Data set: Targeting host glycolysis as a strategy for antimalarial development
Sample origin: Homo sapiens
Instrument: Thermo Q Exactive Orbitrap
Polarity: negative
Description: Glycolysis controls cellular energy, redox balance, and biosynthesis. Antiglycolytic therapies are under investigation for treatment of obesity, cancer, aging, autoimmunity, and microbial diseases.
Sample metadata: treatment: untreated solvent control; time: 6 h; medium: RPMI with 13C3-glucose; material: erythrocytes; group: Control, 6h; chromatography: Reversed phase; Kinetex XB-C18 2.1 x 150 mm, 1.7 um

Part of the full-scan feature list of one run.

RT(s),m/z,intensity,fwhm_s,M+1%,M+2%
73,190.042,3.1e5,3,-,-
73,242.100,2.9e5,3,-,-
73,370.979,2.8e5,12,-,-
73,384.956,2.6e5,10,-,-
73,214.048,2.1e5,3,-,-
73,132.011,2.0e5,3,-,-
73,444.912,2.0e5,10,-,-
73,206.001,1.9e5,2,-,-
73,178.050,1.7e5,2,-,-
73,467.286,1.6e5,3,-,-
73,442.915,1.6e5,10,-,-
73,329.109,1.6e5,3,-,-
73,206.016,1.5e5,3,-,-
73,428.938,1.5e5,12,-,-
73,240.793,1.2e5,7,-,-
73,500.873,1.1e5,10,-,-
73,119.945,1.0e5,7,-,-
73,458.889,1.0e5,9,-,-
73,460.886,9.8e4,9,-,-
73,244.787,8.8e4,8,-,-
73,446.909,8.1e4,11,-,-
73,520.841,6.7e4,7,-,-
73,165.039,6.5e4,7,-,-
73,200.031,6.4e4,6,-,-
73,486.897,6.4e4,9,-,-
73,222.120,5.1e4,6,-,-
73,322.796,4.9e4,8,-,-
74,221.121,1.8e6,7,11,3
74,239.077,1.5e6,6,-,-
74,374.244,7.9e5,4,24,-
74,464.276,6.5e5,3,31,-
74,420.250,4.0e5,3,-,-
74,434.265,3.6e5,5,26,-
74,228.064,3.0e5,3,-,-
74,299.098,3.0e5,4,-,-
74,353.049,2.2e5,4,-,-
74,277.051,1.9e5,5,-,-
74,300.748,1.9e5,7,-,-
74,302.746,1.8e5,7,-,-
74,316.722,1.7e5,7,-,-
74,285.083,1.6e5,3,-,-
74,284.775,1.5e5,7,-,-
74,242.790,1.5e5,7,-,-
74,426.941,1.5e5,10,-,-
74,134.046,1.4e5,3,-,-
74,318.720,1.3e5,7,-,-
74,150.885,1.3e5,8,-,-
74,184.831,1.1e5,7,-,-
74,502.870,1.0e5,7,-,-
74,240.077,1.0e5,4,-,-
74,224.818,9.8e4,8,-,-
74,518.844,9.4e4,9,-,-
74,462.261,9.3e4,3,-,-
74,314.725,8.7e4,7,-,-
74,166.050,8.3e4,4,-,-
74,388.856,8.0e4,8,-,-
74,282.777,7.9e4,8,-,-
74,504.868,7.7e4,7,-,-
74,241.074,7.3e4,5,-,-
74,162.055,7.2e4,4,-,-
74,228.813,6.9e4,7,-,-
74,304.743,6.7e4,6,-,-
74,202.041,6.2e4,3,-,-
74,256.767,5.7e4,7,-,-
74,362.814,5.5e4,5,-,-
74,516.847,5.4e4,7,-,-
74,576.803,5.4e4,8,-,-
74,174.001,4.2e4,10,-,-
74,141.015,1.3e7,17,5,-
74,156.990,5.5e6,17,4,8
74,60.016,4.8e6,17,-,-
74,61.016,1.2e6,18,3,-
74,142.974,1.2e6,12,-,-
74,154.061,1.1e6,7,7,-
74,131.081,6.6e5,11,-,-
74,145.097,1.8e5,10,-,-
74,161.099,1.5e5,6,-,-
74,152.882,1.3e5,9,-,-
74,226.816,1.2e5,9,-,-
74,298.751,1.1e5,8,-,-
74,189.040,1.0e5,11,-,-
74,213.085,9.6e4,9,-,-
74,258.764,8.8e4,7,-,-
74,274.905,7.3e4,9,-,-
74,304.856,7.2e4,8,-,-
74,250.860,6.5e4,6,-,-
74,215.043,4.8e4,8,-,-
74,154.879,4.4e4,7,-,-
75,96.968,3.8e6,15,-,-
75,78.957,8.5e5,19,-,-
75,154.927,3.5e5,11,-,-
75,164.070,2.2e5,8,-,-
75,207.105,1.8e5,5,-,-
75,166.859,1.4e5,7,-,-
75,136.039,1.3e5,11,-,-
75,357.050,1.2e5,15,-,-
75,182.833,1.1e5,7,-,-
75,172.898,9.9e4,9,-,-
75,286.772,9.6e4,7,-,-
75,164.956,8.6e4,8,-,-
75,100.932,7.8e4,5,-,-
75,228.860,6.3e4,6,-,-
75,266.816,5.9e4,5,-,-
75,250.842,5.9e4,8,-,-
75,332.697,5.8e4,6,-,-
75,304.790,5.1e4,5,-,-
75,415.009,4.5e4,10,-,-
75,151.989,4.2e4,7,-,-
76,115.919,1.1e6,5,-,-
76,130.943,3.7e5,5,-,-
76,170.901,2.5e5,9,-,-
76,116.919,1.5e5,5,-,-
76,269.013,9.5e4,14,-,-
76,180.930,5.6e4,7,-,-
76,260.761,5.3e4,6,-,-
76,171.014,5.1e4,10,-,-
76,98.972,4.6e4,9,-,-
76,231.035,4.4e4,7,-,-
76,133.013,4.3e4,3,-,-
76,362.749,4.3e4,3,-,-
76,187.041,4.2e4,4,-,-
76,284.987,3.9e4,14,-,-
76,128.891,1.7e5,7,-,-
76,373.024,1.3e5,13,-,-
76,163.839,8.8e4,8,-,-
76,132.922,8.8e4,5,-,-
76,172.993,8.1e4,8,-,-
76,430.982,7.6e4,11,-,-
76,113.925,6.9e4,5,-,-
76,446.957,4.4e4,8,-,-
76,99.924,4.0e4,4,-,-
76,244.834,3.9e4,5,-,-
76,211.928,3.9e4,19,-,-
76,260.981,3.7e4,7,-,-
77,152.935,3.0e5,8,18,73
77,134.893,2.9e5,5,-,-
77,165.836,1.0e5,7,-,-
77,136.890,7.6e4,5,-,-
77,156.930,4.8e4,7,-,-
77,182.946,4.5e4,5,-,-
77,274.958,4.2e4,9,-,-
77,504.915,3.5e4,7,-,-
78,176.980,5.8e5,10,-,-
78,178.977,2.8e5,9,-,-
78,130.888,1.6e5,7,-,-
78,158.938,1.5e5,7,-,-
78,162.964,1.3e5,9,-,-
78,258.984,8.0e4,11,-,-
78,110.924,4.7e4,4,-,-
78,217.036,3.5e4,5,-,-
78,140.917,3.1e4,3,-,-
78,164.961,8.3e4,7,-,-
78,132.885,8.1e4,7,-,-
78,74.960,3.9e4,10,-,-
78,438.965,2.7e4,7,-,-
80,186.037,3.5e4,7,-,-
80,200.972,3.1e4,7,-,-
80,201.037,1.9e5,5,-,-
80,85.039,8.2e4,21,-,-
80,177.980,7.4e4,9,-,-
80,192.957,3.8e4,17,-,-
80,133.040,3.7e4,11,-,-
80,199.022,3.5e4,3,-,-
80,148.050,3.3e4,11,-,-
80,352.115,2.9e4,3,-,-
80,573.007,2.8e4,4,-,-
80,387.082,2.7e4,5,-,-
80,310.114,2.7e4,4,-,-
80,156.996,2.4e4,9,-,-
81,113.023,2.1e5,6,-,-
81,60.018,6.5e4,7,-,-
81,125.016,2.7e4,5,-,-
82,89.023,8.1e6,5,-,-
82,161.011,5.8e4,9,-,-
82,235.075,3.2e4,3,-,-
82,73.019,2.8e4,12,-,-
82,125.023,2.1e4,6,-,-
82,262.059,1.1e5,7,-,-
82,136.943,1.0e5,5,-,-
82,259.049,1.0e5,7,-,-
82,190.998,4.0e4,5,-,-
82,138.940,3.6e4,3,-,-
82,79.984,2.9e4,12,-,-
83,63.961,1.2e6,14,-,-
83,212.064,4.6e4,3,-,-
83,152.917,4.6e4,5,-,-
83,339.066,3.8e4,4,-,-
83,156.983,2.9e4,8,-,-
83,412.901,2.8e4,3,-,-
84,113.023,2.4e5,3,-,-
84,73.028,1.5e5,57,-,-
84,259.073,9.8e4,13,-,-
84,141.021,8.4e4,6,-,-
84,275.047,5.6e4,11,-,-
84,141.011,5.2e4,3,-,-
84,132.011,4.0e4,7,-,-
84,492.906,4.0e4,7,-,-
84,473.307,3.2e4,8,-,-
84,141.023,3.1e4,3,-,-
84,476.932,2.7e4,3,-,-
